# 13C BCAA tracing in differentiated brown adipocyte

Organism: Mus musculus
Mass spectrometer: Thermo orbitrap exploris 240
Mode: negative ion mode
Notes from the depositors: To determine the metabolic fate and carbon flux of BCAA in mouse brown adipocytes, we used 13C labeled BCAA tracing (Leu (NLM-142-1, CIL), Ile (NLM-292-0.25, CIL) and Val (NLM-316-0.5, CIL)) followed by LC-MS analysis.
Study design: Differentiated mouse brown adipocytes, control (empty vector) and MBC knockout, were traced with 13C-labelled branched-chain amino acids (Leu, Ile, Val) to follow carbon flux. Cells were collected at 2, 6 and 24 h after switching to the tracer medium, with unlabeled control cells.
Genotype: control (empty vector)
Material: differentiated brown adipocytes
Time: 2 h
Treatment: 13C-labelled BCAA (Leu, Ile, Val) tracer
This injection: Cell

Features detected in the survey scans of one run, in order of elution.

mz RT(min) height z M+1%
157.908 4.10 1.6e5 - -
171.889 4.10 1.0e5 - -
171.832 4.10 9.3e4 - -
173.886 4.10 7.6e4 - -
199.038 4.10 7.4e4 - -
168.914 4.10 7.3e4 - -
325.089 4.13 6.1e5 1 11
225.927 4.13 1.6e5 - -
116.973 4.14 7.9e4 - -
151.026 4.15 7.4e5 1 5
214.022 4.15 1.4e5 - -
80.965 4.17 5.9e5 - -
165.943 4.17 2.2e5 - -
195.953 4.17 2.0e5 - -
258.056 4.17 1.4e5 - -
244.941 4.17 1.2e5 - -
286.105 4.17 1.0e5 - -
321.051 4.17 9.0e4 - -
226.083 4.18 2.1e5 1 10
144.030 4.18 1.1e5 - -
190.859 4.18 9.4e4 - -
171.832 4.21 7.1e4 - -
206.975 4.22 7.5e4 - -
488.092 4.25 1.4e5 1 19
204.000 4.25 8.2e4 - -
236.992 4.27 7.8e4 - -
272.035 4.27 7.2e4 - -
285.119 4.28 9.4e4 - -
303.050 4.29 3.3e5 1 14
330.069 4.29 2.7e5 1 10
261.075 4.29 1.2e5 - -
155.911 4.29 1.1e5 - -
203.067 4.29 9.2e4 - -
157.908 4.29 8.6e4 - -
239.044 4.29 8.3e4 - -
216.981 4.29 7.4e4 - -
288.094 4.29 7.1e4 - -
349.076 4.31 8.3e4 - -
163.061 4.31 7.3e4 - -
325.032 4.31 7.2e4 - -
192.959 4.32 1.0e5 - -
132.029 4.32 8.4e4 - -
170.833 4.32 8.0e4 - -
176.981 4.34 1.1e5 - -
253.033 4.35 1.8e5 - -
283.029 4.35 1.1e5 - -
174.992 4.35 7.9e4 - -
219.978 4.36 8.5e4 - -
188.061 4.39 1.8e5 - -
92.034 4.41 4.7e5 - -
288.986 4.41 2.9e5 - -
244.026 4.41 1.9e5 - -
189.971 4.41 8.5e4 - -
320.012 4.41 8.4e4 - -
279.973 4.41 7.2e4 - -
203.074 4.42 1.0e6 - -
203.086 4.42 7.0e5 - -
203.087 4.42 5.4e5 - -
291.057 4.42 4.8e5 - -
71.014 4.42 4.4e5 - -
115.021 4.42 4.0e5 - -
217.012 4.42 2.9e5 - -
231.036 4.42 2.3e5 - -
190.052 4.42 2.3e5 - -
787.284 4.42 1.7e5 - -
202.977 4.42 1.5e5 - -
146.983 4.42 1.1e5 - -
270.976 4.42 1.0e5 - -
192.998 4.42 9.9e4 - -
171.015 4.42 9.1e4 - -
125.899 4.42 8.8e4 - -
114.024 4.42 8.4e4 - -
165.982 4.42 8.1e4 - -
86.000 4.42 8.1e4 - -
275.058 4.42 7.9e4 - -
389.038 4.42 7.9e4 - -
263.044 4.42 7.7e4 - -
287.990 4.42 7.3e4 - -
247.014 4.44 2.9e5 - -
307.035 4.44 2.8e5 - -
277.024 4.44 2.2e5 - -
174.002 4.44 2.1e5 - -
224.079 4.44 1.2e5 - -
171.028 4.45 5.6e5 - -
261.047 4.45 3.1e5 - -
512.336 4.45 2.5e5 - -
155.010 4.45 2.3e5 - -
313.052 4.45 7.8e4 - -
189.058 4.46 5.9e5 1 10
117.010 4.46 2.3e5 - -
157.123 4.46 1.4e5 - -
114.020 4.46 1.2e5 - -
182.930 4.48 6.4e5 - -
119.947 4.48 3.8e5 - -
184.927 4.48 2.6e5 - -
155.911 4.48 1.9e5 - -
165.837 4.48 1.8e5 - -
167.837 4.48 1.7e5 - -
169.834 4.48 1.5e5 - -
298.070 4.48 1.2e5 - -
157.908 4.48 1.2e5 - -
133.031 4.48 8.6e4 - -
171.832 4.48 7.2e4 - -
222.969 4.48 7.1e4 - -
117.010 4.51 2.7e5 - -
103.040 4.51 1.3e5 - -
216.990 4.54 2.7e5 - -
244.026 4.54 1.9e5 - -
134.008 4.54 1.9e5 - -
124.984 4.54 1.7e5 - -
287.014 4.54 1.6e5 - -
290.002 4.54 1.1e5 - -
304.035 4.54 8.3e4 - -
176.002 4.54 8.0e4 - -
213.052 4.54 7.9e4 - -
127.001 4.54 7.8e4 - -
214.016 4.55 2.2e5 - -
189.971 4.55 1.9e5 - -
165.982 4.55 1.8e5 - -
274.024 4.56 1.1e5 - -
266.090 4.56 1.0e5 - -
111.020 4.58 4.6e5 - -
119.947 4.58 3.0e5 - -
257.044 4.58 2.3e5 - -
189.040 4.58 1.2e5 - -
284.063 4.59 4.2e5 1 9
259.040 4.59 7.0e4 - -
89.027 4.61 1.5e5 1 11
167.049 4.61 8.3e4 - -
101.024 4.62 8.3e5 - -
98.025 4.62 5.6e5 - -
201.058 4.62 9.5e4 - -
76.040 4.63 3.5e5 - -
221.012 4.63 1.9e5 - -
205.071 4.63 1.8e5 - -
106.050 4.63 1.5e5 - -
251.075 4.65 1.3e5 - -
296.074 4.65 9.8e4 - -
526.166 4.66 3.7e5 1 27
129.031 4.66 7.4e4 - -
599.321 4.67 1.0e5 1 31
134.895 4.69 3.2e5 - -
119.947 4.69 3.1e5 - -
170.024 4.69 2.9e5 - -
96.970 4.69 2.7e5 - -
92.928 4.69 2.6e5 - -
182.930 4.69 2.1e5 - -
165.837 4.69 1.7e5 - -
163.840 4.69 1.6e5 - -
167.837 4.69 1.5e5 - -
341.032 4.69 1.3e5 - -
170.833 4.69 1.2e5 - -
187.038 4.69 1.1e5 - -
169.834 4.69 1.0e5 - -
176.981 4.69 1.0e5 - -
239.044 4.69 9.9e4 - -
155.911 4.69 9.4e4 - -
98.967 4.69 9.4e4 - -
172.021 4.69 9.3e4 - -
184.927 4.69 8.5e4 - -
168.836 4.69 7.7e4 - -
597.305 4.70 2.8e5 1 28
202.074 4.70 9.3e4 - -
242.078 4.72 2.7e5 1 9
219.978 4.73 1.0e5 - -
571.290 4.73 8.6e4 1 27
243.062 4.74 2.1e5 1 8
299.007 4.77 1.5e5 - -
569.274 4.77 9.3e4 1 36
218.006 4.77 9.2e4 - -
204.000 4.77 7.8e4 - -
236.992 4.77 7.4e4 - -
192.959 4.79 1.1e5 - -
165.837 4.80 9.9e4 - -
163.840 4.80 8.2e4 - -
318.104 4.80 7.2e4 - -
321.092 4.82 2.4e5 - -
88.004 4.82 1.6e5 - -
305.056 4.83 3.0e5 - -
368.051 4.83 1.8e5 1 10
194.906 4.83 1.5e5 - -
341.032 4.83 9.3e4 - -
197.043 4.84 6.1e5 - -
99.006 4.84 9.8e4 - -
116.973 4.84 8.5e4 - -
155.002 4.87 5.7e5 - -
197.043 4.91 7.1e5 - -
155.002 4.93 6.9e5 - -
160.061 4.94 2.4e5 - -
190.072 4.94 2.3e5 - -
341.083 4.94 1.6e5 1 17
526.166 4.94 8.8e4 - -
322.053 4.94 8.2e4 - -
404.064 4.94 7.6e4 - -
328.078 4.94 7.3e4 - -
87.020 4.96 6.4e5 - -
246.075 4.96 5.5e5 1 12
163.072 4.96 2.9e5 - -
322.061 4.96 2.3e5 1 19
306.084 4.96 2.2e5 1 11
